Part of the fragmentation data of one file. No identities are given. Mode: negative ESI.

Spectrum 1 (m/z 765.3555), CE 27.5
below 15%	72.9918, 75.0074, 87.0078, 101.0232, 113.0233, 119.0340, 125.0235, 125.0963, 163.1119, 169.0133, 171.1018, 179.0553, 211.1322, 227.1296, 235.0808, 245.1889, 705.3342
15-50%	59.0125, 60.9917, 71.0125, 89.0232, 209.1179, 289.1810, 307.1919, 397.1349, 415.1459
above 50% of base peak	61.9870, 88.9868

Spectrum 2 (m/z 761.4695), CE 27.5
below 15%	59.0122, 61.9868, 71.0126, 71.9409, 80.9638, 83.0489, 149.0314, 155.1400, 163.1124, 172.8043, 210.1210, 227.1284, 253.0923, 256.2369, 262.9724, 374.2833
above 50% of base peak	209.1177, 255.2325

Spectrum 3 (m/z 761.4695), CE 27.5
below 15%	59.0125, 69.9810, 71.0124, 83.0489, 210.1214, 211.1333, 221.1549, 227.1290, 235.0820, 253.0924, 256.2362, 277.2174
above 50% of base peak	209.1178, 255.2327

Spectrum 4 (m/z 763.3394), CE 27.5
below 15%	89.0231, 171.1018, 209.1177, 211.1335
15-50%	60.9917
above 50% of base peak	88.9868

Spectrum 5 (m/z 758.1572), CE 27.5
below 15%	83.0240, 96.9590, 107.0125, 121.0281, 125.0235, 169.0132, 171.1022, 207.1020, 209.1177, 227.0347, 243.0298, 253.0922, 272.0290, 299.0212, 301.0322, 327.2173, 328.2226, 573.1240, 678.1559, 696.1636
15-50%	61.9870, 211.1331, 255.0293, 531.1150, 677.1509, 695.1628
above 50% of base peak	271.0246, 300.0273

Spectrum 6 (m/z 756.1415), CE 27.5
below 15%	96.9589, 197.1176, 210.1208, 211.1334, 227.1288, 253.0924, 309.2072, 316.0222, 693.1451
15-50%	209.1177
above 50% of base peak	61.9870

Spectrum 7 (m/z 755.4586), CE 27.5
below 15%	59.0126, 71.0123, 83.0490, 101.0233, 163.1121, 165.1278, 210.1215, 227.1290, 253.0930, 259.1550, 278.2209
above 50% of base peak	209.1178, 277.2173

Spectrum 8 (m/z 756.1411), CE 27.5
below 15%	59.0125, 80.9638, 96.9588, 124.0155, 151.0025, 164.0105, 178.9976, 209.1178, 211.1332, 214.0264, 242.0221, 243.0292, 259.0246, 270.0165, 272.0286, 288.0244, 309.2068, 315.0152, 317.0262, 548.1139, 694.1490
15-50%	61.9870, 271.0245, 287.0194, 547.1094
above 50% of base peak	316.0221, 693.1454

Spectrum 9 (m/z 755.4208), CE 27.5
below 15%	59.0124, 71.0125, 79.9560, 80.9639, 83.0490, 89.0232, 96.9589, 101.0231, 163.1118, 165.1281, 183.1385, 197.1174, 199.1337, 210.1214, 223.1697, 233.1547, 235.0817, 310.2115, 463.2209
15-50%	61.9870, 171.1018, 211.1333, 227.1284, 251.1651, 253.0927, 291.1965, 309.2070
above 50% of base peak	209.1177

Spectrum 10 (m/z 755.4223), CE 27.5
below 15%	59.0125, 61.9870, 71.0126, 83.0490, 89.0230, 101.0231, 111.0805, 163.1119, 165.1274, 210.1212, 211.1333, 227.1284, 235.0816, 253.0926, 291.1966, 310.2103
15-50%	197.1176, 309.2071
above 50% of base peak	209.1177

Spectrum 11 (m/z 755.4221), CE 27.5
below 15%	71.0125, 89.0231, 97.0281, 101.0232, 111.0804, 113.0231, 165.1274, 169.1224, 171.1017, 181.1227, 185.1176, 228.1324, 235.0817, 289.1803, 307.1913, 310.2105, 463.2182
15-50%	59.0125, 183.1383, 197.1176, 199.1332, 209.1177, 253.0927, 291.1964, 755.4198
above 50% of base peak	211.1333, 227.1284, 309.2070

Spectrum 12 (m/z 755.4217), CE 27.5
below 15%	59.0125, 61.9870, 71.0125, 83.0490, 89.0231, 101.0233, 111.0804, 163.1120, 165.1277, 169.1228, 199.1337, 210.1213, 211.1334, 227.1284, 235.0816, 253.0926, 291.1965, 310.2109
15-50%	197.1176, 309.2070
above 50% of base peak	209.1177

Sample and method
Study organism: Morella rubra
MS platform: Q Exactive
Data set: Reference metabolome of Morella rubra, several tissues, redundant spectra removed
